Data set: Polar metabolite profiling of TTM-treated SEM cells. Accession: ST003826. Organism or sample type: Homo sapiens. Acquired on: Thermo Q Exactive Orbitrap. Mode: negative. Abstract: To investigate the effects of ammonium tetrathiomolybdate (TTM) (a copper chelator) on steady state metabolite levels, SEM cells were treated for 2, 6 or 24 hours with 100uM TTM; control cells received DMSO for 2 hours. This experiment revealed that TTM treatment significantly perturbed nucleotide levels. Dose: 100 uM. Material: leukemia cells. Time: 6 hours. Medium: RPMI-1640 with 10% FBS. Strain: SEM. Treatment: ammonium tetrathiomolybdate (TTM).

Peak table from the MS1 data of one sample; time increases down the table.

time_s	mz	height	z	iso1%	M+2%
33	116.928	2.4e6	-	-	-
33	153.997	1.9e6	-	-	-
33	106.041	4.7e5	-	-	-
33	350.860	2.9e5	-	-	-
33	117.928	2.9e5	-	-	-
51	166.054	2.6e6	-	-	-
68	166.054	2.7e6	-	-	-
69	232.924	3.1e5	-	-	-
70	106.041	5.7e5	-	-	-
76	272.883	2.9e6	-	-	-
76	166.054	2.6e6	-	-	-
76	195.905	1.1e6	1	8	-
76	273.882	5.8e5	-	-	-
76	192.911	3.7e5	-	-	-
76	196.903	2.6e5	-	-	-
76	274.880	2.5e5	-	-	-
78	170.997	2.7e5	-	-	-
80	909.551	4.7e5	1	55	-
80	465.303	2.2e5	-	-	-
80	857.522	2.1e5	1	47	-
81	788.548	3.6e6	1	45	17
81	887.567	2.9e6	1	47	19
81	834.530	1.4e6	1	71	-
81	883.537	1.2e6	1	57	-
81	865.506	1.1e6	1	57	-
81	836.547	9.9e5	1	47	27
81	534.300	8.6e5	1	30	-
81	819.520	7.2e5	1	51	-
81	106.041	6.1e5	-	-	-
81	810.531	5.5e5	1	44	-
81	911.567	5.4e5	1	50	-
81	814.562	3.5e5	1	43	-
81	821.533	3.1e5	1	48	-
82	484.305	3.3e6	1	25	4
82	748.530	1.3e6	-	-	-
82	861.553	1.3e6	1	55	-
82	747.519	1.3e6	-	-	-
82	786.532	1.1e6	1	50	-
82	863.568	1.1e6	1	53	16
82	760.517	9.7e5	1	41	40
82	775.551	7.0e5	-	-	-
82	774.545	6.6e5	-	-	-
82	812.547	5.9e5	-	-	-
82	776.559	5.6e5	-	-	-
82	802.563	3.8e5	-	-	-
82	859.537	2.9e5	-	-	-
82	833.519	2.5e5	-	-	-
82	298.275	2.3e5	-	-	-
82	668.282	2.2e5	-	-	-
83	626.272	1.3e6	1	30	-
83	434.308	1.2e6	1	34	-
83	282.280	1.1e6	1	23	-
83	473.282	8.5e5	1	34	-
83	536.503	7.6e5	1	41	-
83	239.059	7.0e5	-	-	-
83	477.288	5.7e5	-	-	-
83	773.537	5.4e5	-	-	-
83	599.500	4.5e5	1	41	-
83	456.273	4.4e5	-	-	-
83	326.270	4.3e5	-	-	-
83	463.264	3.6e5	2	43	-
83	313.078	3.6e5	-	-	-
83	72.703	2.7e5	-	-	-
83	300.290	2.3e5	-	-	-
83	489.276	2.0e5	-	-	-
85	284.259	2.9e6	1	18	-
85	312.290	2.8e6	1	21	-
85	328.285	1.4e6	1	22	-
85	764.525	1.2e6	1	49	-
85	698.560	8.9e5	1	40	18
85	746.513	5.5e5	-	-	-
85	697.293	4.2e5	1	49	-
85	717.300	3.1e5	1	29	-
85	575.994	2.6e5	-	-	-
85	254.248	2.3e5	-	-	-
86	325.184	3.7e6	1	21	-
86	793.545	1.6e6	1	38	-
86	722.515	1.3e6	1	43	-
86	339.199	1.2e6	-	-	-
86	869.577	7.2e5	-	-	-
86	892.572	6.9e5	1	53	-
86	749.534	5.7e5	-	-	-
86	894.586	5.5e5	1	46	-
86	143.915	5.5e5	-	-	-
86	761.551	3.6e5	1	45	-
86	83.025	3.2e5	-	-	-
86	813.550	2.8e5	-	-	-
86	211.097	2.1e5	-	-	-
86	728.561	2.0e5	-	-	-
87	818.557	2.4e6	1	50	-
87	251.165	1.8e6	1	19	-
87	766.543	1.6e6	-	-	-
87	750.548	1.6e6	1	42	-
87	844.574	1.2e6	1	50	-
87	353.199	3.2e5	-	-	-
87	533.310	2.7e5	-	-	-
87	816.540	2.6e5	-	-	-
87	854.593	2.3e5	-	-	-
87	779.566	2.2e5	-	-	-
88	281.248	1.8e6	-	-	-
